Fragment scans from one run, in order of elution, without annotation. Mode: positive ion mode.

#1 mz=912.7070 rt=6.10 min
above 70% of base peak at m/z 912.707.
below 10% at m/z 208.040,210.132,225.057,262.128,263.131,352.163,362.184,363.189,474.292,479.270,489.290,490.293,558.453,559.449,616.393,617.396,618.400,658.500,659.511,785.607,786.610.

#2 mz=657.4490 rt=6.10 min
above 70% of base peak at m/z 347.115,379.143.
10-30% at m/z 208.040,348.118,361.129,380.145.
below 10% at m/z 273.073,291.085,315.089,349.121,362.133,381.147,486.348.

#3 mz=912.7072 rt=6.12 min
above 70% of base peak at m/z 912.707.
below 10% at m/z 210.132,225.055,232.116,262.128,263.129,352.162,362.183,363.188,474.288,479.266,489.292,490.296,558.449,616.393,617.397,618.394,658.500,659.505,757.577,785.604,786.606.

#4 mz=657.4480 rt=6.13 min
above 70% of base peak at m/z 347.114,379.142.
10-30% at m/z 348.118,361.131,380.146.
below 10% at m/z 208.040,273.075,291.085,349.122,362.132,381.149.

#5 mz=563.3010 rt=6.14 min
above 70% of base peak at m/z 563.302.
10-30% at m/z 282.083.
below 10% at m/z 123.091,145.080,149.111,157.078,187.127,250.052,283.086,388.353,435.249,447.210,461.235,517.256,534.262,535.271,535.298,536.265,536.311,560.397,561.347,561.432.

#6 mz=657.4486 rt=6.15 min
above 70% of base peak at m/z 347.115,379.142.
10-30% at m/z 348.118,361.131,380.145.
below 10% at m/z 97.072,111.087,208.041,273.075,291.088,301.107,315.087,329.103,345.098,349.121,362.132,381.152.

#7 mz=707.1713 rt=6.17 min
above 70% of base peak at m/z 707.170.
10-30% at m/z 357.060.
below 10% at m/z 223.049,224.046,225.029,281.038,285.996,286.995,299.051,300.049,301.049,355.061,356.063,359.020,361.017,372.093,373.090,401.095,429.123,430.084,431.083,705.456.

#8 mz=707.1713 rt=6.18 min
above 70% of base peak at m/z 707.170.
10-30% at m/z 223.047,355.062,357.058.
below 10% at m/z 73.012,149.019,224.047,225.032,281.040,284.996,299.051,300.056,301.049,356.061,358.060,359.023,360.021,361.014,373.090,429.121,430.083,431.089.

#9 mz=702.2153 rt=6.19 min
above 70% of base peak at m/z 355.061.
30-70% at m/z 223.047,284.997,299.051,359.021.
10-30% at m/z 167.034,225.029,281.038,300.051,356.061,357.060,360.021,361.017,371.093,429.082,430.083.
below 10% at m/z 224.048,266.986,286.000,297.070,341.008,373.082.

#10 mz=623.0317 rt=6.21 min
above 70% of base peak at m/z 540.004,623.032.
30-70% at m/z 477.986.
10-30% at m/z 331.945,393.964,413.971,415.966,455.982,475.989,558.015.
below 10% at m/z 125.965,269.924,289.931,291.927,329.949,351.952,353.946,373.956,395.960,457.980,541.007,559.018.

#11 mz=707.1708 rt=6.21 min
above 70% of base peak at m/z 707.171.
10-30% at m/z 223.047,299.050,355.059,356.059,357.058.
below 10% at m/z 149.021,224.046,225.039,284.996,286.998,300.051,301.049,358.059,359.020,360.022,361.018,371.096,373.095,429.120,431.082,432.083.

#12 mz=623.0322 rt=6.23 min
above 70% of base peak at m/z 540.004,623.032.
30-70% at m/z 477.986.
10-30% at m/z 393.963,413.971,415.965,455.982,475.989,558.015.
below 10% at m/z 289.931,290.915,331.944,333.940,351.951,353.947,373.956,395.959,457.979,541.007.

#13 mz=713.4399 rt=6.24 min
above 70% of base peak at m/z 403.107.
10-30% at m/z 313.108,375.110,404.110,417.122,435.133.
below 10% at m/z 297.076,298.082,299.092,314.108,325.070,331.081,331.119,343.083,357.099,376.113,385.095,405.114,418.127,436.136,710.170,711.168.

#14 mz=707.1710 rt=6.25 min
above 70% of base peak at m/z 707.170.
10-30% at m/z 355.063,356.060,357.059.
below 10% at m/z 223.046,224.046,225.046,284.996,285.999,299.049,300.049,301.047,358.060,359.024,360.019,361.018,371.093,373.092,401.089,403.105,429.117,431.083.

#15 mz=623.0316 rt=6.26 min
above 70% of base peak at m/z 540.003,623.031.
30-70% at m/z 477.985.
10-30% at m/z 393.963,413.971,415.967,455.983,475.990,541.007,558.014.
below 10% at m/z 289.930,331.943,351.951,353.947,457.977.

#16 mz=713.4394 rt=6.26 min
above 70% of base peak at m/z 403.106.
30-70% at m/z 435.134.
10-30% at m/z 313.107,404.110,417.123.
below 10% at m/z 297.074,299.091,314.111,315.086,325.070,331.081,331.117,343.083,357.099,367.084,375.110,376.113,385.096,405.110,418.125,436.137,713.440.

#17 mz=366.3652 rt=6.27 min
above 70% of base peak at m/z 284.282.
10-30% at m/z 285.286,366.365.
below 10% at m/z 102.062,286.290.

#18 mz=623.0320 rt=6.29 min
above 70% of base peak at m/z 540.004,623.031.
30-70% at m/z 477.985,558.015.
10-30% at m/z 331.945,393.963,413.970,415.966,455.982,475.990,541.007.
below 10% at m/z 269.923,289.931,290.915,333.939,351.951,353.946,373.958,395.960,457.977,478.985,559.019.

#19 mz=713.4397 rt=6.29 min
above 70% of base peak at m/z 403.107.
10-30% at m/z 313.107,375.110,404.110,417.122,435.133.
below 10% at m/z 285.111,297.073,299.090,314.111,315.087,317.103,325.072,331.082,331.119,343.083,357.099,385.095,405.111,418.125,436.136,713.443.

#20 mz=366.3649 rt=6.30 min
above 70% of base peak at m/z 284.282.
10-30% at m/z 285.286,366.364.
below 10% at m/z 88.044,102.062.

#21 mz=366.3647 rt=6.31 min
above 70% of base peak at m/z 284.282.
10-30% at m/z 285.286,366.365.
below 10% at m/z 88.045,102.062.

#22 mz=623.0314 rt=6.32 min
above 70% of base peak at m/z 540.004,623.032.
30-70% at m/z 477.985.
10-30% at m/z 393.963,413.970,415.966,455.983,475.991,541.007,558.016.
below 10% at m/z 289.931,331.944,351.951,353.946,457.978.

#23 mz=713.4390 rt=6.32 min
above 70% of base peak at m/z 403.107.
30-70% at m/z 435.134.
10-30% at m/z 313.107,404.109,417.123.
below 10% at m/z 285.112,297.075,298.082,299.091,314.109,315.087,317.103,331.085,331.118,343.083,357.098,375.111,385.094,405.111,418.127,436.137,713.436.

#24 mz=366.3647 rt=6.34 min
above 70% of base peak at m/z 284.282.
10-30% at m/z 285.286,366.364.
below 10% at m/z 88.045,102.063.

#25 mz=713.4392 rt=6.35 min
above 70% of base peak at m/z 403.107.
30-70% at m/z 435.134.
10-30% at m/z 313.106,404.109,417.123.
below 10% at m/z 97.071,285.112,297.075,298.080,299.090,315.089,325.070,331.085,331.118,343.082,357.097,367.085,375.109,385.095,405.116,418.125,436.138.

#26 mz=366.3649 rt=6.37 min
above 70% of base peak at m/z 284.282.
10-30% at m/z 285.286,366.364.
below 10% at m/z 88.045,102.062.

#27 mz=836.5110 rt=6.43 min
above 70% of base peak at m/z 389.091.
30-70% at m/z 490.157,508.166,522.182,540.196,541.205.
10-30% at m/z 302.078,371.078,390.097,403.112,421.120,509.171,523.187,526.174,558.206.
below 10% at m/z 329.067,422.121,462.162,491.157,527.179,559.217,834.568.

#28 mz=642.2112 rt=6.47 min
above 70% of base peak at m/z 237.064,355.061.
30-70% at m/z 284.997,299.050,356.059.
10-30% at m/z 223.047,225.025,238.064,281.036,357.058,359.021,360.022,371.094,429.081.
below 10% at m/z 224.046,239.062,239.077,286.001,297.070,300.053,341.009,640.447.

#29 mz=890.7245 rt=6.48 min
above 70% of base peak at m/z 210.131.
10-30% at m/z 211.134,312.170.
below 10% at m/z 313.173,462.162.

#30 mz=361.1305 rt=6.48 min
above 70% of base peak at m/z 315.086.
10-30% at m/z 227.064,228.070,241.082,256.069,316.089,359.225.
below 10% at m/z 105.042,200.072,213.085,214.056,231.060,242.082,243.099,255.061,257.072,260.059,269.077,270.078,287.087,297.081.

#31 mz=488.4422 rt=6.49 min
above 70% of base peak at m/z 130.097.
30-70% at m/z 488.440.
10-30% at m/z 131.099,390.366,391.366.
below 10% at m/z 83.053,93.039,95.055,107.059,121.077,149.108,163.126,211.037,214.204,371.246,485.376.

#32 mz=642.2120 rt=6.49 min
above 70% of base peak at m/z 237.064,355.061.
30-70% at m/z 284.997,299.050,356.061.
10-30% at m/z 167.032,223.047,225.027,238.066,239.062,281.036,300.053,357.059,359.019,360.023,371.092,429.082.
below 10% at m/z 266.983,285.997,311.088,373.083,640.446.

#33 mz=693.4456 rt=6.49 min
above 70% of base peak at m/z 415.141.
30-70% at m/z 369.098,383.114.
10-30% at m/z 416.145,691.528,693.450.
below 10% at m/z 149.073,151.087,311.279,338.074,365.070,370.098,384.122,413.123,417.164,615.336,616.336,617.345,673.523,674.517,675.348,691.459.

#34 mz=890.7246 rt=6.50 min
above 70% of base peak at m/z 210.131.
10-30% at m/z 211.135,312.169.
below 10% at m/z 185.061,313.173,462.161.

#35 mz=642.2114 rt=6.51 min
above 70% of base peak at m/z 237.063,355.061.
30-70% at m/z 284.997,299.051,356.061.
10-30% at m/z 167.033,223.047,225.027,238.065,266.985,285.997,300.051,357.060,359.021,371.093.
below 10% at m/z 73.014,239.075,281.039,301.047,360.019,372.093,429.083.

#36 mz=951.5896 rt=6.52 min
above 70% of base peak at m/z 951.589.
30-70% at m/z 673.286,919.564.
10-30% at m/z 586.274,613.269,614.272,641.261,674.288,920.568.
below 10% at m/z 269.117,537.249,555.252,585.270,587.282,599.251,615.273,640.260,642.261,675.291,833.556,834.572,921.569.

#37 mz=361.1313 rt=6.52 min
above 70% of base peak at m/z 315.087.
30-70% at m/z 256.070.
10-30% at m/z 231.061,241.082,257.076,269.079,287.086,316.090,359.235.
below 10% at m/z 105.042,143.062,159.058,214.057,226.055,227.066,243.104,255.063,255.096,259.057,297.069,298.078.

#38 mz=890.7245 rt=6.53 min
above 70% of base peak at m/z 210.131.
10-30% at m/z 211.134,312.169.
below 10% at m/z 313.173,385.262,462.161.

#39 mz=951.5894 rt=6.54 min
above 70% of base peak at m/z 951.592.
30-70% at m/z 613.267,673.288,919.562.
10-30% at m/z 586.275,599.249,614.270,641.261,674.292,920.570,921.569.
below 10% at m/z 269.112,417.121,537.248,555.257,640.252,642.264,643.251,675.291,833.560,834.568,892.579.

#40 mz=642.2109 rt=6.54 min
above 70% of base peak at m/z 237.063,355.060.
30-70% at m/z 284.997,299.049,356.063.
10-30% at m/z 223.047,225.027,238.064,266.987,281.037,300.053,357.058,359.022,360.020,371.092.
below 10% at m/z 167.033,239.075,286.000,301.050,361.016,373.072,429.086.

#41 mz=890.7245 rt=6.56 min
above 70% of base peak at m/z 210.131.
10-30% at m/z 211.134,312.169.
below 10% at m/z 185.060,313.174,462.160.

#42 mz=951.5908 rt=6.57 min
above 70% of base peak at m/z 951.586.
30-70% at m/z 673.289,919.565.
10-30% at m/z 417.119,586.278,613.268,614.270,641.264,642.266,674.293,920.563,921.568.
below 10% at m/z 269.115,555.257,587.280,599.255,640.252,643.251,672.282,675.301,833.563,834.561.

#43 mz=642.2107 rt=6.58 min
above 70% of base peak at m/z 355.061.
30-70% at m/z 237.063,284.997,299.051,356.063.
10-30% at m/z 223.045,225.025,238.062,300.050,357.061,359.018,371.094.
below 10% at m/z 91.027,107.057,123.090,335.069,345.133,353.091,373.077,429.083,639.412,639.446.

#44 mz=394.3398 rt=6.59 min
above 70% of base peak at m/z 394.340.
10-30% at m/z 134.072.
below 10% at m/z 135.075,322.243,323.250,324.255.

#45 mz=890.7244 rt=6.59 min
above 70% of base peak at m/z 210.131.
10-30% at m/z 211.134,312.169.
below 10% at m/z 313.173,385.262.

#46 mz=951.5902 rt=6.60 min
above 70% of base peak at m/z 951.591.
30-70% at m/z 417.122,613.267,641.260,673.291,919.564,920.565.
10-30% at m/z 586.279,599.247,614.267,642.267,674.295,675.286,833.560,921.575.
below 10% at m/z 269.115,537.250,587.280,640.249,834.556,892.574,949.576.

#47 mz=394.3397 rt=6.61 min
above 70% of base peak at m/z 394.340.
10-30% at m/z 134.071.
below 10% at m/z 135.075,322.243,323.250,324.253.

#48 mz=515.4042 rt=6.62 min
above 70% of base peak at m/z 193.100.
10-30% at m/z 194.103,237.093.
below 10% at m/z 130.098,180.046,471.413,515.411.

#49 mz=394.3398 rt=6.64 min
above 70% of base peak at m/z 394.340.
10-30% at m/z 134.071.
below 10% at m/z 135.075,322.242,323.249,324.254.

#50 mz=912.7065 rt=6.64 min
above 70% of base peak at m/z 912.707.
below 10% at m/z 210.132,225.055,262.127,263.130,352.166,362.186,474.288,479.268,489.289,490.297,558.446,559.450,616.393,617.394,618.399,658.502,659.511,757.572,785.605,786.611.

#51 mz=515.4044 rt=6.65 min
above 70% of base peak at m/z 193.101.
10-30% at m/z 194.104,237.094.
below 10% at m/z 130.098,238.095,515.406.

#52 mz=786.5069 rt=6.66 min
above 70% of base peak at m/z 355.084.
30-70% at m/z 122.070.
10-30% at m/z 105.041,309.076,327.089,356.086,387.110,508.205.
below 10% at m/z 97.071,106.045,123.073,310.076,311.090,337.072,357.091,373.095,388.115,509.209,783.189,784.190,786.509.

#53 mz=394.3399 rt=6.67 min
above 70% of base peak at m/z 394.340.
10-30% at m/z 134.071.
below 10% at m/z 135.074,322.242,323.249,324.253.

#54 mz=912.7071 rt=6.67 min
above 70% of base peak at m/z 912.706.
below 10% at m/z 210.132,262.127,263.129,352.167,362.185,363.189,474.289,479.268,489.288,490.296,558.450,616.395,617.397,658.503,659.506,757.573,785.607,786.611.

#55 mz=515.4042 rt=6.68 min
above 70% of base peak at m/z 193.100.
10-30% at m/z 194.104,237.094.
below 10% at m/z 180.045,238.097,515.399.

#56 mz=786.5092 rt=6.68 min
above 70% of base peak at m/z 355.084.
30-70% at m/z 122.070.
10-30% at m/z 105.041,309.076,327.087,356.086,387.112,508.204.
below 10% at m/z 106.045,111.088,123.073,310.081,311.090,328.091,337.072,357.089,373.095,388.113,509.207,783.192,784.186,786.509.

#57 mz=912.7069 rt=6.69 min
above 70% of base peak at m/z 912.706.
below 10% at m/z 210.131,225.056,232.116,262.128,263.130,352.165,362.185,363.190,474.292,479.268,489.289,490.292,558.451,616.394,617.399,658.505,659.503,757.576,785.607,786.608.

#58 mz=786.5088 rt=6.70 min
above 70% of base peak at m/z 355.083.
30-70% at m/z 122.070.
10-30% at m/z 105.041,309.075,327.087,356.087,387.112,508.203.
below 10% at m/z 123.073,310.080,311.091,328.090,337.072,357.087,373.095,388.114,509.207,783.188,784.187,786.506.

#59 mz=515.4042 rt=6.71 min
above 70% of base peak at m/z 193.100.
10-30% at m/z 194.104,237.093.
below 10% at m/z 130.096,180.045,238.097,515.405.

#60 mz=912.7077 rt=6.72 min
above 70% of base peak at m/z 912.706.
below 10% at m/z 210.132,225.058,262.128,263.130,352.164,362.185,474.288,479.270,489.290,490.294,558.446,616.394,617.397,618.397,658.504,659.507,757.577,785.605,786.610.

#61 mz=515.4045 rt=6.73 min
above 70% of base peak at m/z 193.100.
10-30% at m/z 194.102,237.093.
below 10% at m/z 130.097,180.043,235.076,515.402.

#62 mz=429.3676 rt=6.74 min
above 70% of base peak at m/z 165.069.
10-30% at m/z 163.088,166.072,177.070,191.089,205.104,429.362.
below 10% at m/z 121.074,137.070,139.086,149.074,159.096,164.093,173.112,175.089,185.097,187.092,189.107,201.112,203.109,219.120,427.298.

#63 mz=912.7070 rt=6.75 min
above 70% of base peak at m/z 912.706.
below 10% at m/z 210.130,225.057,232.117,262.127,263.131,352.166,362.186,363.187,479.266,489.290,490.293,558.450,616.393,617.398,658.503,659.508,757.574,785.607,786.607.

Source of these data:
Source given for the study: Moorena bouillonii
Acquired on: impact HD
Study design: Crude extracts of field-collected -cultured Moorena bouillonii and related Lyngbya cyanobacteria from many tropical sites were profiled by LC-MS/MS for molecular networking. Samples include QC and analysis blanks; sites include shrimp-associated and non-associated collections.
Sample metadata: latitude and longitude as deposited: 27.35 N, 33.91 E; extract: dichloromethane-methanol (2:1); setting: Red Sea; material: cyanobacterial biomass
Data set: Moorena bouillonii extracts
